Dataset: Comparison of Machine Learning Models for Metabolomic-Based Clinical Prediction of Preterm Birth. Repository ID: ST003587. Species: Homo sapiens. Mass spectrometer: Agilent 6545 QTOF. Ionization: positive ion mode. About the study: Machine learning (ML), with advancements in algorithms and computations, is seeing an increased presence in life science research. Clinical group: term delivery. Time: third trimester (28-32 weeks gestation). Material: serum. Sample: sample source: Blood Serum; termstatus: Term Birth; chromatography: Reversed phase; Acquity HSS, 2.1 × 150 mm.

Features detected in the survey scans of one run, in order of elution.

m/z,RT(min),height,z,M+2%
607.401,8.94,5.0e3,1,-
369.127,8.94,4.0e3,1,-
289.137,8.94,3.8e3,1,-
353.093,8.94,1.5e3,-,-
483.255,8.94,1.4e3,-,-
256.083,8.94,8.7e2,-,-
351.176,8.94,8.3e2,-,-
357.125,8.94,7.6e2,-,-
90.976,8.94,3.3e3,-,-
297.109,8.94,2.4e3,1,46
244.128,8.94,2.0e3,-,-
288.921,8.94,1.6e3,-,-
569.327,8.94,1.3e3,1,-
273.143,8.94,1.2e3,-,-
220.934,8.94,1.2e3,-,-
333.058,8.94,1.0e3,-,-
437.114,8.94,9.7e2,-,-
355.213,8.94,8.3e2,-,-
347.144,8.94,7.7e2,-,-
259.128,8.94,7.2e2,-,-
285.145,8.95,4.0e3,1,-
331.150,8.95,3.1e3,1,-
238.110,8.95,3.1e3,-,-
197.084,8.95,2.8e3,-,-
271.086,8.95,2.6e3,1,30
375.212,8.95,2.1e3,-,-
353.132,8.95,1.9e3,1,-
203.102,8.95,1.9e3,-,-
361.196,8.95,1.3e3,-,-
243.090,8.95,1.3e3,-,-
243.941,8.95,1.2e3,-,-
365.192,8.95,1.1e3,-,-
284.116,8.95,1.1e3,-,-
294.937,8.95,1.0e3,-,-
396.240,8.95,1.0e3,-,-
265.071,8.95,8.9e2,-,-
214.917,8.95,7.1e2,-,-
299.080,8.96,2.9e3,1,-
327.192,8.96,1.7e3,-,-
333.166,8.96,8.0e2,-,-
301.176,8.96,7.2e2,-,-
447.195,8.96,3.1e3,1,-
278.208,8.96,2.5e3,1,-
353.192,8.96,1.8e3,1,-
343.186,8.96,9.6e2,-,-
287.160,8.96,9.0e2,-,-
357.202,8.97,1.3e3,1,-
405.223,8.97,1.3e3,-,-
341.132,8.97,1.2e3,-,-
519.252,8.97,1.1e3,-,-
309.144,8.97,7.3e2,-,-
319.150,8.97,1.9e3,-,-
420.257,8.97,1.8e3,1,-
347.218,8.97,1.8e3,1,-
191.179,8.98,2.1e3,1,-
249.182,8.98,1.0e3,-,-
465.244,8.98,9.9e2,-,-
135.116,8.98,8.5e2,-,-
361.161,8.98,7.5e2,-,-
153.127,8.98,7.2e2,-,-
209.189,8.98,4.6e3,1,-
518.322,8.98,1.0e3,-,-
144.585,8.98,7.4e2,-,-
235.166,8.99,2.2e3,1,-
520.320,8.99,7.6e2,-,-
119.085,9.00,2.4e3,-,-
227.082,9.00,1.5e3,2,-
281.137,9.00,7.7e2,-,-
183.080,9.00,7.3e2,-,-
247.595,9.00,7.3e2,-,-
253.631,9.01,4.3e3,2,-
234.148,9.01,1.4e3,-,-
460.268,9.01,2.9e3,1,-
285.203,9.01,1.6e3,-,-
393.222,9.02,2.6e3,1,-
275.161,9.02,1.1e3,-,-
558.419,9.02,9.2e2,-,-
476.293,9.03,1.8e3,-,-
295.188,9.03,9.6e2,-,-
187.585,9.03,8.0e2,-,-
569.328,9.04,2.3e3,1,-
805.411,9.04,1.7e3,1,19
369.225,9.04,1.3e3,-,-
310.234,9.04,9.9e2,-,-
303.119,9.04,7.8e2,-,-
379.172,9.04,2.1e3,-,-
498.307,9.04,1.2e3,-,-
311.159,9.04,8.6e2,-,-
224.603,9.04,7.8e2,-,-
186.185,9.05,3.4e3,1,-
321.166,9.05,1.9e3,1,-
176.143,9.06,4.6e3,1,-
212.200,9.06,7.2e2,-,-
473.817,9.06,7.0e2,-,-
239.161,9.07,2.8e3,1,-
111.116,9.07,7.3e2,-,-
389.228,9.08,1.3e3,-,-
247.166,9.08,1.1e3,-,-
451.803,9.09,9.6e2,-,-
121.089,9.09,9.3e2,-,-
476.796,9.09,8.5e2,-,-
198.185,9.09,1.9e3,-,-
122.096,9.10,1.3e3,-,-
220.167,9.10,1.2e3,-,-
219.137,9.10,1.3e3,-,-
329.171,9.12,9.3e2,-,-
190.159,9.12,3.4e3,1,-
514.393,9.12,9.2e2,1,-
241.119,9.12,9.1e2,-,-
454.281,9.13,2.1e3,2,-
274.179,9.13,8.0e2,-,-
373.197,9.13,1.8e3,-,-
335.218,9.13,7.8e2,-,-
323.147,9.14,1.7e3,1,-
432.770,9.14,1.1e3,-,-
429.790,9.14,8.2e2,-,-
494.322,9.14,3.3e3,1,10
307.223,9.14,1.4e3,1,-
279.192,9.14,1.2e3,-,-
266.639,9.14,1.1e3,-,-
516.304,9.15,1.1e3,1,-
540.304,9.15,2.9e3,1,-
278.638,9.15,2.3e3,2,-
497.270,9.15,1.6e3,1,-
255.156,9.15,7.7e2,-,-
411.198,9.17,8.5e2,-,-
423.234,9.17,4.9e3,1,-
303.192,9.17,4.6e3,1,-
361.161,9.18,8.0e2,-,-
335.161,9.18,4.2e3,1,-
425.213,9.18,3.4e3,1,-
432.268,9.18,2.8e3,-,-
259.166,9.18,1.0e3,-,-
425.248,9.18,8.4e2,-,-
279.155,9.19,9.5e2,-,-
261.145,9.19,1.2e3,-,-
327.212,9.19,9.5e2,-,-
542.322,9.20,3.7e3,1,-
290.638,9.20,1.1e3,2,-
470.366,9.20,9.9e2,-,-
410.255,9.20,3.2e3,-,-
564.304,9.20,1.1e3,1,-
365.171,9.21,1.6e3,-,-
495.189,9.21,9.9e2,1,-
797.521,9.21,8.9e2,1,-
483.225,9.22,9.9e2,-,-
387.213,9.22,8.6e2,1,-
389.228,9.22,2.8e3,-,-
235.167,9.22,2.4e3,-,-
191.179,9.22,1.9e3,1,-
407.777,9.22,9.3e2,-,-
293.207,9.23,4.8e3,1,-
445.278,9.23,4.1e3,1,-
332.278,9.23,1.5e3,1,-
427.267,9.23,1.4e3,1,-
135.116,9.23,1.1e3,-,-
462.304,9.23,8.8e2,-,-
242.116,9.23,3.3e3,2,-
410.757,9.23,1.5e3,-,-
249.145,9.23,1.0e3,-,-
341.171,9.23,8.7e2,-,-
489.242,9.24,8.1e2,-,-
73.064,9.25,2.1e3,-,-
145.122,9.25,2.9e3,-,-
251.161,9.25,9.6e2,-,-
164.095,9.25,8.1e2,-,-
593.366,9.25,7.6e2,-,-
289.236,9.26,3.6e3,1,-
397.255,9.26,2.8e3,1,17
511.286,9.26,2.2e3,1,-
452.276,9.27,8.7e2,-,-
291.155,9.27,7.9e2,-,-
388.242,9.28,2.6e3,2,-
754.498,9.28,7.5e2,-,-
186.185,9.29,3.3e3,1,-
227.200,9.29,1.9e3,1,-
310.200,9.29,1.9e3,-,-
571.354,9.29,8.7e2,2,-
753.495,9.30,1.9e3,-,-
325.176,9.30,9.7e2,-,-
279.098,9.30,2.4e3,1,-
305.207,9.30,1.2e3,-,-
301.131,9.30,1.2e3,-,-
330.225,9.30,1.0e3,-,-
127.007,9.30,8.2e2,-,-
295.189,9.31,2.2e3,1,-
199.169,9.31,1.5e3,-,-
111.116,9.31,1.5e3,-,-
148.580,9.31,1.2e3,-,-
313.200,9.31,1.0e3,-,-
325.197,9.31,4.4e3,-,-
239.161,9.31,1.3e3,-,-
351.155,9.31,1.0e3,-,-
423.233,9.33,1.7e3,-,-
431.296,9.34,4.0e3,1,-
275.624,9.34,7.9e2,2,-
549.340,9.35,1.4e3,-,-
104.106,9.35,8.1e2,-,-
315.192,9.35,1.4e3,-,-
379.171,9.36,7.4e2,-,-
709.469,9.37,3.8e3,1,-
331.150,9.38,3.7e3,1,-
365.171,9.38,1.3e3,1,-
326.197,9.38,1.0e3,-,-
527.829,9.39,1.0e3,-,-
511.286,9.39,2.8e3,1,-
317.208,9.39,2.3e3,1,-
353.229,9.39,2.1e3,1,-
415.210,9.39,1.3e3,1,-
527.328,9.42,1.8e3,1,-
524.850,9.42,7.9e2,2,-
439.229,9.43,5.2e3,1,-
505.314,9.43,2.5e3,2,-
309.205,9.43,1.3e3,-,-
186.185,9.43,1.0e3,-,-
439.263,9.43,9.9e2,-,-
665.443,9.44,5.7e3,1,-
366.228,9.44,1.0e3,2,-
433.255,9.44,7.4e2,-,-
329.208,9.45,4.6e3,1,-
291.155,9.45,3.2e3,1,-
660.487,9.45,8.1e2,-,-
502.837,9.45,9.0e2,-,-
485.144,9.46,1.0e3,-,-
237.146,9.46,9.2e2,-,-
393.187,9.46,1.2e3,-,-
258.623,9.46,8.4e2,-,-
259.129,9.47,1.0e3,-,-
500.272,9.47,7.5e2,-,-
341.207,9.47,7.3e2,-,-
478.291,9.47,2.5e3,1,-
367.207,9.47,1.8e3,1,-
480.824,9.48,1.1e3,-,-
281.172,9.49,8.7e2,-,-
337.103,9.50,2.8e3,1,-
387.269,9.50,1.1e3,-,-
483.804,9.51,1.4e3,2,-
265.140,9.51,9.4e2,-,-
403.244,9.51,8.0e2,-,-
208.609,9.52,1.4e3,2,-
502.291,9.52,1.3e3,1,-
239.127,9.52,7.8e2,-,-
405.259,9.52,7.5e2,-,-
317.171,9.52,2.6e3,1,-
368.114,9.52,2.1e3,1,59
346.132,9.52,1.6e3,1,59
288.632,9.52,1.3e3,2,-
381.199,9.52,1.1e3,1,-
539.312,9.52,7.5e2,2,-
878.549,9.53,1.3e3,1,-
483.303,9.54,2.9e3,-,-
622.419,9.54,1.8e3,-,-
261.183,9.54,1.4e3,1,-
610.306,9.54,1.0e3,-,-
287.632,9.54,7.8e2,-,-
233.151,9.54,7.8e2,-,-
627.297,9.54,7.2e2,-,-
283.187,9.54,1.3e3,-,-
260.639,9.54,1.3e3,2,-
604.290,9.54,8.0e2,-,-
482.323,9.55,4.8e3,-,-
504.304,9.55,2.3e3,-,-
343.223,9.55,1.8e3,1,-
616.461,9.55,1.0e3,-,-
458.811,9.56,1.4e3,-,-
209.153,9.56,1.0e3,-,-
568.337,9.56,1.0e3,1,-
566.320,9.57,4.3e3,1,-
291.646,9.57,2.7e3,2,-
461.790,9.57,1.8e3,-,-
357.277,9.57,1.3e3,1,-
200.200,9.57,1.2e3,-,-
461.289,9.59,3.8e3,1,-
459.312,9.60,7.5e2,-,-
373.197,9.61,1.1e3,-,-
347.160,9.61,1.1e3,1,-
600.375,9.61,9.3e2,-,-
168.578,9.62,2.1e3,2,-
189.090,9.62,8.4e2,-,-
341.126,9.62,7.4e2,-,-
279.156,9.62,2.5e3,-,-
347.181,9.62,1.2e3,-,-
423.270,9.62,9.3e2,1,-
245.153,9.63,1.2e3,-,-
257.174,9.63,7.9e2,-,-
481.275,9.64,2.2e3,1,-
323.159,9.64,9.9e2,-,-
258.623,9.64,4.3e3,2,-
547.284,9.64,2.8e3,-,-
381.200,9.64,2.3e3,1,-
313.096,9.64,1.5e3,-,-
548.278,9.64,1.5e3,1,-
311.125,9.64,1.3e3,-,-
439.234,9.64,1.2e3,-,-
252.126,9.64,9.2e2,-,-
387.212,9.64,8.0e2,-,-
331.223,9.64,7.8e2,-,-
361.232,9.65,2.5e3,1,-
475.226,9.65,1.4e3,1,-
335.218,9.65,1.8e3,1,-
485.309,9.65,1.8e3,1,-
315.192,9.65,1.6e3,1,-
367.207,9.65,1.4e3,-,-
572.434,9.65,1.0e3,1,-
357.202,9.65,9.9e2,-,-
282.623,9.65,9.2e2,-,-
211.100,9.65,9.2e2,-,-
285.102,9.65,8.4e2,-,-
448.288,9.66,1.6e3,1,-
347.218,9.66,1.1e3,-,-
439.276,9.66,3.7e3,2,-
524.273,9.66,2.8e3,-,-
270.623,9.66,2.0e3,-,-
389.228,9.67,2.3e3,-,-
373.233,9.67,2.1e3,1,-
436.798,9.67,1.4e3,-,-
271.136,9.67,1.2e3,2,-
423.197,9.67,1.0e3,-,-
140.068,9.67,3.3e3,-,-
293.150,9.67,1.6e3,-,-
334.197,9.68,2.8e3,-,-
627.297,9.68,3.0e3,-,-
878.549,9.68,1.1e3,1,-
578.362,9.69,1.1e3,2,-
621.280,9.69,1.1e3,-,-
855.562,9.69,9.8e2,-,-
604.290,9.70,2.7e3,1,-
287.130,9.70,2.3e3,-,-
303.646,9.70,1.2e3,2,-
281.643,9.70,8.4e2,-,-
540.815,9.70,7.6e2,-,-
844.474,9.70,7.1e2,2,-
287.632,9.70,2.6e3,2,-
289.631,9.70,2.2e3,-,-
558.292,9.70,1.9e3,-,-
550.301,9.70,1.6e3,2,-
288.632,9.71,5.4e3,2,-
798.977,9.71,2.9e3,2,-
548.297,9.71,2.5e3,2,-
546.794,9.71,1.5e3,2,-
483.247,9.71,1.1e3,-,-
271.657,9.71,1.1e3,2,-
835.978,9.71,8.7e2,2,-
811.536,9.71,1.6e3,-,-
294.206,9.71,1.3e3,-,-
564.304,9.71,8.2e2,-,-
200.201,9.72,4.6e3,1,-
810.977,9.72,1.1e3,2,-
619.255,9.72,8.6e2,-,-
290.132,9.72,7.9e2,-,-
559.295,9.72,1.1e3,-,-
560.296,9.72,1.1e3,2,-
813.986,9.73,2.6e3,2,-
563.310,9.73,1.1e3,-,-
825.985,9.73,8.4e2,2,-
551.311,9.73,4.2e3,2,-
628.297,9.73,9.7e2,-,-
255.193,9.74,5.7e3,1,-
563.374,9.74,1.1e3,-,-
634.307,9.74,8.6e2,1,-
972.576,9.75,1.9e3,1,14
300.633,9.75,1.3e3,2,-
519.348,9.75,1.7e3,-,-
475.322,9.76,3.0e3,1,-
448.288,9.76,1.2e3,-,-
470.367,9.76,9.2e2,-,-
426.341,9.77,7.5e2,-,-
431.296,9.77,4.9e3,1,-
140.068,9.77,2.8e3,-,-
314.340,9.77,1.0e3,-,-
414.785,9.77,9.8e2,2,-
417.765,9.78,1.7e3,-,-
219.195,9.78,3.3e3,1,-
236.221,9.78,1.3e3,-,-
379.171,9.78,8.9e2,-,-
391.241,9.78,8.5e2,-,-
307.166,9.80,2.2e3,1,-
556.851,9.80,1.1e3,-,-
361.233,9.80,1.0e3,-,-
533.364,9.80,5.6e3,1,-
418.264,9.80,1.0e3,-,-
553.871,9.80,8.2e2,-,-
411.270,9.81,5.2e3,1,-
341.207,9.81,1.3e3,1,-
333.202,9.81,9.2e2,-,-
528.408,9.81,8.4e2,-,-
454.291,9.81,1.9e3,1,-
556.349,9.81,1.8e3,-,-
363.176,9.81,1.4e3,-,-
345.202,9.81,8.9e2,-,-
347.161,9.82,1.0e3,-,-
417.262,9.83,5.7e3,-,-
273.109,9.83,5.3e3,1,-
395.751,9.83,1.4e3,-,-
534.838,9.83,1.5e3,-,-
149.023,9.83,9.6e2,-,-
202.590,9.84,1.9e3,2,-
768.513,9.84,9.5e2,-,-
395.249,9.85,3.2e3,-,-
391.163,9.85,1.9e3,1,-
